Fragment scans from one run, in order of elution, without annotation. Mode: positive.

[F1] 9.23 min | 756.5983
strong (> 30 %):
756.6044
medium (5–30 %):
337.2400 696.5805
weak (≤ 5 %):
389.3040 483.3615 551.4998 721.6376 721.6554 739.6520 739.6931

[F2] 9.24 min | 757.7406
strong (> 30 %):
757.7392
medium (5–30 %):
100.1132 697.5867
weak (≤ 5 %):
337.2391 338.2445 466.4350 696.5873 722.6586 740.6578 740.7039 755.3254

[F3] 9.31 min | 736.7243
strong (> 30 %):
736.7225
medium (5–30 %):
59.0639 431.2823 701.5727 719.5846
weak (≤ 5 %):
178.9996 184.0715 429.3593 447.2843 449.2979 463.3918 467.3981 467.4182 491.4086 495.4216 495.4489 519.4377 637.6564 660.6596 678.6583 683.5637 719.4962

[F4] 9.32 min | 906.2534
strong (> 30 %):
906.2526
medium (5–30 %):
355.0701 429.0843
weak (≤ 5 %):
147.0672 207.0303 221.0815 267.0069 281.0492 295.0943 341.0201 369.1160 415.0265 415.0409 489.0384 489.0590 503.1054 629.5706 637.0810 889.2331 889.2720

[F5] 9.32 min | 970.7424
strong (> 30 %):
845.5391 970.7351
medium (5–30 %):
467.3672 621.2870 863.5628 875.5734 887.6145 893.6166 905.6204 905.6554 912.7800 935.6635 935.6917
weak (≤ 5 %):
184.0749 593.2460 593.2723 621.3192 773.5414 791.5512 821.5984 863.5317 875.6034

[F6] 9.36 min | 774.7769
strong (> 30 %):
774.7772
medium (5–30 %):
88.1134
weak (≤ 5 %):
184.0724 687.6718 739.6573 756.7189 757.6667

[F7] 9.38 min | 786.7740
strong (> 30 %):
184.0724 687.6773 786.7743
medium (5–30 %):
100.1115 338.3380 350.3455 519.4412
weak (≤ 5 %):
645.6124 784.0891

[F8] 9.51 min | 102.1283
strong (> 30 %):
58.0691 60.0485 102.1288
medium (5–30 %):
60.0848 72.0836 74.0991
weak (≤ 5 %):
57.0742

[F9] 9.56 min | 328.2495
strong (> 30 %):
275.2007 293.2084 311.2200 328.2469
medium (5–30 %):
88.1162 98.9878 121.0996 133.1032 139.0737 153.0620 153.0899 177.1121 209.1081 247.2071 257.1920 265.1518 265.2189 283.1800 293.1214 293.2510 311.1573 311.2531

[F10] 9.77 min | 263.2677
strong (> 30 %):
132.1386
medium (5–30 %):
86.0982 101.0096 143.0538 203.0779 203.1109 263.2694
weak (≤ 5 %):
83.0002 115.1394 143.0193 146.1559

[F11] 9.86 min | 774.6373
strong (> 30 %):
757.6097
medium (5–30 %):
165.0907 269.2259 429.3717 481.4015 697.5918 774.6342
weak (≤ 5 %):
453.4296

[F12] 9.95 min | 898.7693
strong (> 30 %):
898.7678
medium (5–30 %):
467.3708 551.5018
weak (≤ 5 %):
355.2842 423.3437 437.3610 438.3661 439.3749 465.3569 483.3688 495.4027 549.4861 579.5288 600.5079 601.5088 627.5356 711.6383 713.6417 721.5999 722.6274 740.6293 881.7568

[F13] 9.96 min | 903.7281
strong (> 30 %):
903.7206
medium (5–30 %):
716.5911 745.5937 761.5858 857.7182
weak (≤ 5 %):
377.2665 436.2795 461.3578 533.3709 573.4839 632.4963 645.5020 701.5620 715.5809 717.5983 718.6744 731.5756 744.6227 773.6320 789.5856 829.7238 901.6978

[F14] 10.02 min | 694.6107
strong (> 30 %):
579.5315
medium (5–30 %):
677.5810 694.6100

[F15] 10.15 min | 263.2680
strong (> 30 %):
132.1380
medium (5–30 %):
86.0981 263.2678

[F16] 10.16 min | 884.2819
strong (> 30 %):
884.2791
medium (5–30 %):
579.8209 580.8243 581.8324 611.8760 612.8835
weak (≤ 5 %):
578.8011 578.8257 582.8337 610.8768 613.8885 614.8887

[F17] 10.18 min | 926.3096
strong (> 30 %):
926.3202
medium (5–30 %):
908.7691
weak (≤ 5 %):
59.0653 495.4004 575.4852 577.5052 579.5214 579.5430 597.4999 598.4991 599.4887 600.4930 601.5246 602.4799 602.5129 603.5169 604.5340 625.5119 651.5116 741.7034 905.7374 908.8004

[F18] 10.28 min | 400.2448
strong (> 30 %):
88.1136
medium (5–30 %):
102.1285 271.1552 382.3132 383.2355 383.2824 383.3363
weak (≤ 5 %):
74.0985

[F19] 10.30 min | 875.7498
strong (> 30 %):
575.5030 576.5065 604.5386
medium (5–30 %):
429.3724 577.5182 578.5217 601.5191 602.5222 603.5337 858.7597
weak (≤ 5 %):
550.4916 630.5565

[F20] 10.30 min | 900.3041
strong (> 30 %):
578.5209 900.3054
medium (5–30 %):
552.5043 576.5091 577.5181 579.5257 595.8519 596.8599 597.8719 599.4954 600.5070 611.8794 612.8821 625.5247 626.5221 627.5259 628.5385 882.7632 883.7709
weak (≤ 5 %):
551.5019 601.5178 613.8881

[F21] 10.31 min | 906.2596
strong (> 30 %):
906.2695
weak (≤ 5 %):
74.0966 269.2321 341.0163 355.0590 429.0934 601.5004 601.8691 603.8027 604.8245 605.8417 618.8376 622.4902 647.4744 647.5067 648.4947 903.7136 903.7516

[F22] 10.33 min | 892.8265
strong (> 30 %):
892.8227
medium (5–30 %):
88.1136 827.6496 857.6999
weak (≤ 5 %):
59.0641 323.0911 575.3773 621.4654 621.4970 815.5769 815.6395 845.6691 857.7807 875.7059 875.7625 890.0014

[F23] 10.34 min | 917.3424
strong (> 30 %):
612.8809 613.8871 917.3386
medium (5–30 %):
611.8770 614.8934
weak (≤ 5 %):
914.4039

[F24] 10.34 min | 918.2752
strong (> 30 %):
612.8812 613.8870 614.8953
medium (5–30 %):
615.8916
weak (≤ 5 %):
611.9033 615.5181 915.4028

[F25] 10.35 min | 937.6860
strong (> 30 %):
591.5264 592.5365 612.8787 613.8856 614.8970 855.7333 879.7248 879.7527 920.7741
medium (5–30 %):
590.5136 592.5183 615.4854 616.5346 637.5134 638.5074 650.5186 664.5408 877.6531 893.6936 893.7229 918.3203 918.3805

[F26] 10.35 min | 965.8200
strong (> 30 %):
965.8218
medium (5–30 %):
880.7469
weak (≤ 5 %):
59.0638 880.7088 905.3203 905.7288 948.8112

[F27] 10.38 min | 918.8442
strong (> 30 %):
613.8875
medium (5–30 %):
612.8833 614.8943

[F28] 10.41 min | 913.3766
strong (> 30 %):
608.8587 609.8644 610.8710 611.8765 612.8836
medium (5–30 %):
607.8541 613.8893

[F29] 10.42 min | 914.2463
strong (> 30 %):
609.8646 610.8712 611.8772 612.8832
medium (5–30 %):
608.8578 613.8895

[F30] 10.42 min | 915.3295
strong (> 30 %):
610.8700 611.8759 612.8823 915.3261
medium (5–30 %):
609.8641 613.8890
weak (≤ 5 %):
614.8917

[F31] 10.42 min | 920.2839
strong (> 30 %):
613.8906 614.8936 615.8961
medium (5–30 %):
616.8975

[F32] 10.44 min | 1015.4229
strong (> 30 %):
116.1455 930.7619 1015.4078
medium (5–30 %):
115.0848 351.2103 614.8899 639.4898 641.5115 914.2904 914.3224 933.7799 955.7112 956.7662 957.7701 971.7762
weak (≤ 5 %):
58.0677 116.1124 117.1023 117.1474 118.1198

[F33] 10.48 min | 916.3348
strong (> 30 %):
611.8759 612.8829 916.3360
medium (5–30 %):
613.8861
weak (≤ 5 %):
610.8705 614.8926

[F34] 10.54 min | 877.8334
strong (> 30 %):
577.5162 578.5188 603.5316 604.5350
medium (5–30 %):
550.4893 551.5016 552.5057 575.5015 576.5048 579.5323 580.5358 605.5480 606.5507 860.7758
weak (≤ 5 %):
549.4868 632.5662

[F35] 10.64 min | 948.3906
strong (> 30 %):
948.3914
medium (5–30 %):
611.8751 612.8812 643.9324 644.9377
weak (≤ 5 %):
610.8675 613.8933 642.9224 645.9454 863.7546

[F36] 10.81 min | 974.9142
strong (> 30 %):
873.7737
medium (5–30 %):
88.1127 579.5342 703.5534 871.7666 872.7717 889.7412 892.7802
weak (≤ 5 %):
580.5337 581.5406 914.7462

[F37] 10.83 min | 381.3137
strong (> 30 %):
88.1142 102.1283 103.1292 280.2012
medium (5–30 %):
60.0881 84.0853 89.1170 132.1431 197.1297 221.1297 260.9554 279.0952 280.0973 294.1901 363.2428 363.3087
weak (≤ 5 %):
95.0845 127.0842 206.1195 255.1741 280.0784 320.9561

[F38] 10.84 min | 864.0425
strong (> 30 %):
563.5362 564.5398 589.5510 590.5556
medium (5–30 %):
577.5146 578.5199 846.7938
weak (≤ 5 %):
592.5694 604.5369 618.5864

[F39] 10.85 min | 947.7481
strong (> 30 %):
947.7518
medium (5–30 %):
579.5310 860.7487
weak (≤ 5 %):
102.1276 677.5049 859.7355 860.6972 865.7386 865.7734 887.7460

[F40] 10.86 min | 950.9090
strong (> 30 %):
950.9038
medium (5–30 %):
102.1290
weak (≤ 5 %):
101.1101 868.7766

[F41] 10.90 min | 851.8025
strong (> 30 %):
851.8062
medium (5–30 %):
551.5310 552.5426 563.5385 564.5408 577.5495 578.5530 816.6576 834.7960
weak (≤ 5 %):
59.0633 565.5148 566.5192 581.5295 591.5560 592.5471 592.5748 606.5834 764.5889 764.6194 786.6168 800.6332 834.6603

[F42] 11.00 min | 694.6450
strong (> 30 %):
369.3500 579.5314
medium (5–30 %):
694.6455

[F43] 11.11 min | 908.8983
strong (> 30 %):
579.5317 607.5641 635.5944
medium (5–30 %):
88.1135 551.5004 621.5721 649.6104 663.6251
weak (≤ 5 %):
523.4632 537.4813

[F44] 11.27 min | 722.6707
strong (> 30 %):
369.3498 722.6771
weak (≤ 5 %):
607.5583

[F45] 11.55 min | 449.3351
strong (> 30 %):
59.0632 449.3390

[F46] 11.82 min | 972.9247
strong (> 30 %):
649.6464 699.6615 972.9277
medium (5–30 %):
577.5161 601.5157 605.5483 955.9030
weak (≤ 5 %):
603.5325 621.6155 673.6463 675.6608 687.6236 689.6411 701.6768 715.6553

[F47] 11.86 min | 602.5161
strong (> 30 %):
88.1135 602.5143

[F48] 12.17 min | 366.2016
strong (> 30 %):
88.1127 279.0918 366.1969
medium (5–30 %):
201.0461
weak (≤ 5 %):
331.2537

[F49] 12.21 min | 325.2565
strong (> 30 %):
88.1136 325.2583
medium (5–30 %):
208.1688 223.1059 238.1570 242.1860 264.9853 308.1841 308.2568
weak (≤ 5 %):
59.0647 84.0817 127.0855 180.1754 221.0055 224.1376 224.1763 241.1286 283.1658 307.1985 307.2578 308.1646 308.2230

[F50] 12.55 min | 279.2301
strong (> 30 %):
88.1132 98.9761 149.0227 158.9961 159.0320 201.0456
medium (5–30 %):
205.0854 219.0535 219.0893 279.2293
weak (≤ 5 %):
121.0284 158.0120 173.0512 219.0174

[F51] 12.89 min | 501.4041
strong (> 30 %):
501.4049
medium (5–30 %):
88.1134 102.1291
weak (≤ 5 %):
74.0995 111.0919 116.1456 132.1392 413.2672 414.3104 441.0664 441.0967 466.2913 484.2971 484.3461 484.3840

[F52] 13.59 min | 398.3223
strong (> 30 %):
88.1133 102.1286
medium (5–30 %):
116.1445 269.0303 311.2149 316.1873 357.1443 363.3263 381.1871 381.2569 381.2971 381.3324 381.3744
weak (≤ 5 %):
59.0653 132.1387 260.9347 363.2823

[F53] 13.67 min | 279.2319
strong (> 30 %):
88.1133 98.9761 149.0229 158.9960 159.0321 201.0455
medium (5–30 %):
205.0854 219.0536 219.0896 279.2293
weak (≤ 5 %):
121.0283 158.0132 173.0503 219.0177

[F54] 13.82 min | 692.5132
strong (> 30 %):
577.5167 692.5178
medium (5–30 %):
675.4902

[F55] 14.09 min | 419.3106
strong (> 30 %):
149.0228 419.3129
medium (5–30 %):
71.0872 85.1024 88.1136 127.1471 275.1640 293.1722 358.9542 384.3225 402.3469
weak (≤ 5 %):
57.0731 59.0635 167.0339 280.9251 314.9488 340.9427 358.9986 384.2826 402.1965

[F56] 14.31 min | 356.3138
strong (> 30 %):
88.1133 339.3444 356.3142
medium (5–30 %):
102.1287 227.1282 249.1846 297.1537 321.2801 322.3188 339.2058 339.2533 339.2904
weak (≤ 5 %):
59.0645 74.0993 102.0933 121.0646 161.0952 253.1414 260.9342 321.2430

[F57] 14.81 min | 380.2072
strong (> 30 %):
88.1132 102.1282 279.0917
medium (5–30 %):
133.9813 195.1202 201.0452 251.0457 259.9389 285.9436 319.9413 319.9980 338.9685 345.2735 363.3032
weak (≤ 5 %):
256.9587 293.1983 319.8803 345.1532 345.2094 363.1672 363.1978 363.2128

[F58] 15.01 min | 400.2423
strong (> 30 %):
88.1131
medium (5–30 %):
271.1532 383.2787
weak (≤ 5 %):
74.0986 102.1289 339.9678 382.3135 383.2273

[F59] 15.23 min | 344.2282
strong (> 30 %):
327.0773
medium (5–30 %):
88.1133 98.9850 174.9912 215.0247 251.0004 327.0067 327.2017 344.2289
weak (≤ 5 %):
133.0862 152.0607 233.0344 251.0455

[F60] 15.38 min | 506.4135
strong (> 30 %):
88.1133 116.1434 506.4198

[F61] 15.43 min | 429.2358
strong (> 30 %):
429.2397
medium (5–30 %):
88.1132 165.0910 383.3301
weak (≤ 5 %):
59.0640 89.1167 102.1282 103.1323 116.1453 132.1393 142.0887 295.2003 308.9280 309.1747 347.0012 368.9853 369.0360 369.1484 369.1856 371.1589 384.9692 412.2363

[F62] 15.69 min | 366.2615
strong (> 30 %):
88.1127 279.0927
medium (5–30 %):
201.0462 366.2597
weak (≤ 5 %):
331.2564

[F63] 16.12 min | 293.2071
strong (> 30 %):
102.1284 293.2084
medium (5–30 %):
88.1131 172.9872 237.1091
weak (≤ 5 %):
128.9514 173.0107 206.1754 210.1607 233.0406 233.0716 256.9627 275.1644 275.1986

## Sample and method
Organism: Homo sapiens
Study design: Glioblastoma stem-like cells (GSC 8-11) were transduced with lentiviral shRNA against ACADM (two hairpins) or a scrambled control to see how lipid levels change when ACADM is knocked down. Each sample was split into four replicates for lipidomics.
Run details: material: cultured cells; genotype: ACADM knockdown (shACADM4); strain: GSC 8-11
Study: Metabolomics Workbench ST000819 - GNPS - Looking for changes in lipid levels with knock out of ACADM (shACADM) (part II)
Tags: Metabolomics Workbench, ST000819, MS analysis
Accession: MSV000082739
